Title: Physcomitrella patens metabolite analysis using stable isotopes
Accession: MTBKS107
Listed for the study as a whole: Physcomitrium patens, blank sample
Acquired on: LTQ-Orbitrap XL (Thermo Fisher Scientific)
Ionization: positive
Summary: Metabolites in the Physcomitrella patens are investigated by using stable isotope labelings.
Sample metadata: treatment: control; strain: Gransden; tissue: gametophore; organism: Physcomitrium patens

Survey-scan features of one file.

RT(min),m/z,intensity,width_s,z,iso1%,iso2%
6.03,287.135,3.6e4,9,-,-,-
6.03,388.145,3.1e4,7,-,-,-
6.03,293.063,2.8e4,8,-,-,-
6.03,367.064,2.8e4,10,-,-,-
6.03,372.119,2.6e4,9,-,-,-
6.03,230.946,2.3e4,28,-,-,-
6.03,280.085,2.1e4,9,-,-,-
6.03,332.967,2.0e4,12,-,-,-
6.06,153.083,1.6e5,9,2,14,-
6.06,255.108,1.1e5,7,-,-,-
6.06,305.159,9.9e4,9,-,-,-
6.06,247.140,9.3e4,9,-,-,-
6.06,130.083,7.7e4,9,-,-,-
6.06,144.573,7.5e4,9,-,-,-
6.06,179.055,6.9e4,10,-,-,-
6.06,223.081,6.4e4,9,-,-,-
6.06,304.168,5.1e4,10,-,-,-
6.06,304.153,5.1e4,9,-,-,-
6.06,455.116,5.1e4,9,-,-,-
6.06,594.109,4.5e4,7,-,-,-
6.06,183.086,4.1e4,9,-,-,-
6.06,206.102,3.9e4,9,-,-,-
6.06,280.995,3.8e4,14,-,-,-
6.06,279.988,3.7e4,10,-,-,-
6.06,231.098,3.7e4,10,-,-,-
6.06,345.139,3.6e4,9,-,-,-
6.06,304.174,3.4e4,10,-,-,-
6.06,515.137,3.3e4,7,-,-,-
6.06,304.149,3.3e4,10,-,-,-
6.06,346.134,3.3e4,7,-,-,-
6.06,200.044,3.2e4,12,-,-,-
6.06,266.124,3.1e4,15,-,-,-
6.06,370.074,3.1e4,7,-,-,-
6.06,205.071,3.1e4,7,-,-,-
6.06,430.160,3.0e4,7,-,-,-
6.06,341.108,2.8e4,9,-,-,-
6.06,150.020,2.7e4,10,-,-,-
6.06,461.188,2.2e4,7,-,-,-
6.06,192.055,2.1e4,10,-,-,-
6.06,197.066,2.1e4,9,-,-,-
6.06,386.129,2.1e4,7,-,-,-
6.06,814.282,2.0e4,10,-,-,-
6.06,311.097,2.0e4,7,-,-,-
6.09,434.187,1.4e5,9,-,-,-
6.09,604.220,1.1e5,9,-,-,-
6.09,476.161,7.5e4,9,-,-,-
6.09,152.588,7.1e4,9,-,-,-
6.09,379.089,4.2e4,7,-,-,-
6.09,159.025,4.0e4,7,-,-,-
6.09,529.117,3.9e4,8,-,-,-
6.09,571.164,3.6e4,11,-,-,-
6.09,236.096,3.3e4,7,-,-,-
6.09,621.164,2.7e4,7,-,-,-
6.09,113.023,2.6e4,14,-,-,-
6.09,323.097,2.4e4,7,-,-,-
6.09,251.062,2.2e4,7,-,-,-
6.09,158.003,2.0e4,29,-,-,-
6.09,129.579,1.9e4,12,-,-,-
6.12,221.066,1.9e5,12,-,-,-
6.12,783.217,1.5e5,8,-,-,-
6.12,523.187,1.3e5,9,-,-,-
6.12,577.209,7.5e4,8,-,-,-
6.12,310.113,7.1e4,10,-,-,-
6.12,581.193,6.6e4,8,-,-,-
6.12,462.182,6.1e4,9,-,-,-
6.12,576.099,5.7e4,8,-,-,-
6.12,832.293,5.5e4,8,-,-,-
6.12,376.145,4.8e4,14,-,-,-
6.12,446.187,4.6e4,9,-,-,-
6.12,279.119,4.6e4,17,-,-,-
6.12,358.134,4.5e4,11,-,-,-
6.12,448.166,4.4e4,12,-,-,-
6.12,489.193,4.3e4,12,-,-,-
6.12,239.076,4.1e4,10,-,-,-
6.12,297.093,4.1e4,8,-,-,-
6.12,563.182,3.8e4,8,-,-,-
6.12,365.106,3.6e4,10,-,-,-
6.12,289.057,3.6e4,11,-,-,-
6.12,277.032,3.4e4,9,-,-,-
6.12,185.044,3.1e4,8,-,-,-
6.12,176.092,2.7e4,14,-,-,-
6.12,432.171,2.3e4,12,-,-,-
6.12,276.970,2.2e4,19,-,-,-
6.12,222.097,1.9e4,10,-,-,-
6.12,371.102,1.9e4,10,-,-,-
6.15,135.040,1.8e5,12,-,-,-
6.15,204.087,1.4e5,17,-,-,-
6.15,414.162,1.4e5,10,1,16,-
6.15,459.146,1.2e5,8,-,-,-
6.15,723.196,1.1e5,10,1,30,-
6.15,118.086,8.6e4,8,-,-,-
6.15,357.125,8.4e4,8,-,-,-
6.15,593.215,7.2e4,8,-,-,-
6.15,378.643,5.4e4,8,-,-,-
6.15,617.155,4.2e4,9,-,-,-
6.15,517.163,4.2e4,9,-,-,-
6.15,402.161,2.1e4,15,-,-,-
6.15,486.030,2.0e4,8,-,-,-
6.18,203.150,1.8e5,15,-,-,-
6.18,177.058,1.6e5,7,-,-,-
6.18,324.115,1.1e5,10,-,-,-
6.18,843.284,1.1e5,11,-,-,-
6.18,557.134,9.9e4,9,-,-,-
6.18,153.076,8.6e4,10,-,-,-
6.18,535.173,5.9e4,9,-,-,-
6.18,177.069,5.7e4,11,-,-,-
6.18,415.131,5.5e4,11,-,-,-
6.18,177.074,4.8e4,7,-,-,-
6.18,177.050,4.4e4,7,-,-,-
6.18,573.098,3.6e4,9,-,-,-
6.18,505.163,3.5e4,9,-,-,-
6.18,199.044,3.3e4,9,-,-,-
6.18,187.037,3.2e4,11,-,-,-
6.18,192.087,2.5e4,9,-,-,-
6.18,278.080,2.2e4,9,-,-,-
6.18,323.131,2.1e4,9,-,-,-
6.18,229.130,2.0e4,10,-,-,-
6.22,533.219,6.6e4,7,-,-,-
6.22,591.163,4.7e4,9,-,-,-
6.22,244.093,4.3e4,9,-,-,-
6.22,319.969,2.8e4,9,-,-,-
6.22,136.507,2.6e4,9,-,-,-
6.26,209.139,1.9e5,11,2,20,-
6.26,214.051,1.4e5,11,-,-,-
6.26,129.066,1.1e5,9,-,-,-
6.26,205.082,8.8e4,20,-,-,-
6.26,173.092,3.5e4,9,-,-,-
6.29,639.209,6.1e4,9,-,-,-
6.29,178.017,4.8e4,11,-,-,-
6.33,1018.357,1.9e5,7,1,23,-
6.33,431.162,1.1e5,9,-,-,-
6.33,1018.859,1.1e5,7,-,-,-
6.33,1026.870,1.0e5,7,-,-,-
6.33,423.090,8.7e4,13,-,-,-
6.33,527.158,8.7e4,9,-,-,-
6.33,558.088,7.5e4,9,-,-,-
6.33,1097.373,6.7e4,13,1,55,109
6.33,247.081,6.6e4,11,-,-,-
6.33,784.221,6.4e4,13,-,-,-
6.33,1024.860,4.3e4,11,-,-,-
6.33,550.234,3.0e4,9,-,-,-
6.33,280.066,3.0e4,9,-,-,-
6.33,1358.468,2.9e4,13,-,-,-
6.33,1278.951,2.8e4,11,-,-,-
6.33,578.616,1.9e4,15,-,-,-
6.37,780.288,1.8e5,9,-,-,-
6.37,1351.462,1.6e5,9,1,58,-
6.37,160.097,1.5e5,9,-,-,-
6.37,1368.489,1.5e5,11,-,-,-
6.37,945.270,9.9e4,7,-,-,-
6.37,174.076,9.4e4,9,-,-,-
6.37,885.248,8.9e4,11,-,-,-
6.37,1171.398,6.9e4,11,-,-,-
6.37,325.129,5.3e4,20,-,-,-
6.37,1197.926,3.6e4,17,-,-,-
6.37,164.092,3.4e4,7,-,-,-
6.37,325.087,3.0e4,15,-,-,-
6.37,945.839,2.5e4,9,-,-,-
6.37,325.137,2.1e4,22,-,-,-
6.37,385.145,2.0e4,9,-,-,-
6.41,960.351,1.4e5,9,1,30,-
6.41,476.198,1.3e5,9,-,-,-
6.41,325.118,1.2e5,20,-,-,-
6.41,1080.268,1.0e5,7,-,-,-
6.41,396.035,1.0e5,9,-,-,-
6.41,712.199,9.3e4,17,-,-,-
6.41,1005.337,7.8e4,13,1,31,-
6.41,186.956,6.3e4,7,-,-,-
6.41,937.324,6.0e4,15,2,65,-
6.41,1187.906,5.8e4,9,2,111,-
6.41,325.132,4.9e4,16,-,-,-
6.41,1189.912,4.9e4,11,-,-,-
6.41,325.096,4.7e4,26,-,-,-
6.41,663.220,4.6e4,15,-,-,-
6.41,542.142,4.1e4,15,-,-,-
6.41,1279.944,3.9e4,11,-,-,-
6.41,442.041,3.0e4,11,-,-,-
6.41,158.961,2.9e4,9,-,-,-
6.41,1196.421,2.9e4,9,-,-,-
6.41,325.092,2.3e4,11,-,-,-
6.41,418.156,2.3e4,29,-,-,-
6.44,1027.858,1.7e5,11,-,-,-
6.44,271.081,1.1e5,17,1,27,-
6.44,1125.903,9.8e4,13,2,86,-
6.44,342.139,9.8e4,18,1,22,-
6.44,255.098,8.3e4,11,-,-,-
6.44,483.157,8.2e4,11,-,-,-
6.44,1016.346,7.0e4,13,2,68,-
6.44,181.071,6.7e4,13,-,-,-
6.44,365.105,6.7e4,29,-,-,-
6.44,883.759,6.6e4,13,-,-,-
6.44,730.298,4.0e4,9,-,-,-
6.44,1347.454,3.9e4,11,1,58,35
6.44,1377.987,3.8e4,11,2,147,-
6.44,1025.352,3.8e4,18,2,75,-
6.44,109.028,3.0e4,9,-,-,-
6.44,1216.946,2.4e4,9,-,-,-
6.44,1296.963,2.0e4,9,-,-,-
6.44,296.134,2.0e4,11,-,-,-
6.44,202.082,1.9e4,9,-,-,-
